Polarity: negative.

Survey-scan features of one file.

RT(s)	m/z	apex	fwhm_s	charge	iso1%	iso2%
153	244.862	9.1e0	24	-	-	-
154	137.012	1.6e1	8	-	-	-
156	270.862	8.8e0	10	-	-	-
157	437.052	1.7e1	8	-	-	-
157	240.876	1.5e1	11	-	-	-
159	302.789	2.1e1	5	-	-	-
159	148.903	1.5e1	12	-	-	-
159	140.903	1.4e1	15	-	-	-
161	145.900	1.3e1	10	-	-	-
161	304.792	1.3e1	7	-	-	-
161	102.953	1.1e1	8	-	-	-
161	186.896	5.9e0	10	-	-	-
162	308.789	1.0e1	10	-	-	-
163	146.935	9.1e0	7	-	-	-
165	298.792	1.0e1	17	-	-	-
167	190.890	1.2e1	18	-	-	-
169	438.038	2.1e1	10	-	-	-
170	724.925	1.9e1	6	-	-	-
171	306.783	1.5e1	15	-	-	-
171	137.010	1.2e1	20	-	-	-
173	163.888	6.1e0	7	-	-	-
174	308.784	1.4e1	11	-	-	-
174	101.969	5.1e0	8	-	-	-
175	262.819	7.1e0	7	-	-	-
176	304.786	1.4e1	6	-	-	-
176	176.846	1.1e1	6	-	-	-
178	202.896	1.0e1	9	-	-	-
178	667.059	7.1e0	8	-	-	-
179	319.769	5.1e0	6	-	-	-
180	305.789	1.2e1	8	-	-	-
183	144.900	1.7e1	10	-	-	-
191	163.040	2.0e1	5	-	-	-
194	140.898	1.6e1	6	-	-	-
194	306.786	1.5e1	5	-	-	-
194	308.778	1.2e1	7	-	-	-
194	142.896	1.1e1	10	-	-	-
195	611.149	1.9e1	9	-	-	-
196	146.899	1.9e1	10	-	-	-
200	496.758	1.8e1	6	-	-	-
206	238.869	7.1e0	6	-	-	-
207	784.159	2.1e1	14	-	-	-
207	246.938	2.1e1	11	-	-	-
208	146.896	2.0e1	6	-	-	-
208	116.929	1.4e1	7	-	-	-
208	238.869	7.1e0	6	-	-	-
208	146.938	6.2e0	8	-	-	-
211	137.008	1.3e1	13	-	-	-
211	187.895	6.1e0	14	-	-	-
212	429.803	8.1e0	8	-	-	-
213	148.902	1.3e1	14	-	-	-
213	613.678	5.1e0	7	-	-	-
214	143.901	1.8e1	12	-	-	-
214	220.833	1.0e1	10	-	-	-
215	611.146	2.4e1	13	-	-	-
215	176.849	9.1e0	5	-	-	-
216	142.900	1.4e1	10	-	-	-
217	307.787	1.2e1	6	-	-	-
218	242.870	1.1e1	16	-	-	-
219	299.783	8.1e0	7	-	-	-
223	1136.280	2.4e1	5	-	-	-
223	1154.301	1.9e1	6	-	-	-
226	193.049	2.3e1	4	-	-	-
230	246.866	1.0e1	6	-	-	-
231	144.898	2.3e1	17	-	-	-
233	146.903	1.9e1	8	-	-	-
234	140.903	1.2e1	5	-	-	-
235	137.018	2.4e1	3	-	-	-
236	246.936	1.9e1	9	-	-	-
238	116.929	1.5e1	16	-	-	-
238	300.794	1.1e1	9	-	-	-
241	143.901	1.4e1	15	-	-	-
244	246.940	1.9e1	15	-	-	-
245	247.942	1.2e1	5	-	-	-
247	250.946	2.2e1	9	-	-	-
247	146.898	2.2e1	22	-	-	-
247	148.902	1.0e1	9	-	-	-
251	248.944	2.1e1	9	-	-	-
251	176.846	1.4e1	7	-	-	-
255	751.045	1.7e1	6	-	-	-
255	866.929	1.7e1	7	-	-	-
256	861.938	2.4e1	5	-	-	-
256	862.921	2.3e1	6	-	-	-
256	492.097	1.3e1	10	-	-	-
257	790.966	1.6e1	10	-	-	-
258	116.927	1.6e1	6	-	-	-
259	250.941	1.7e1	8	-	-	-
262	305.788	1.0e1	15	-	-	-
263	190.887	1.1e1	9	-	-	-
264	304.793	1.7e1	5	-	-	-
264	154.945	5.1e0	6	-	-	-
265	142.893	1.7e1	15	-	-	-
265	145.903	7.1e0	7	-	-	-
266	148.901	1.3e1	12	-	-	-
267	144.897	2.0e1	15	-	-	-
268	246.938	2.2e1	14	-	-	-
269	304.786	1.5e1	7	-	-	-
269	143.901	1.4e1	21	-	-	-
270	1359.358	1.2e1	7	-	-	-
274	492.103	1.6e1	19	-	-	-
280	143.899	1.8e1	12	-	-	-
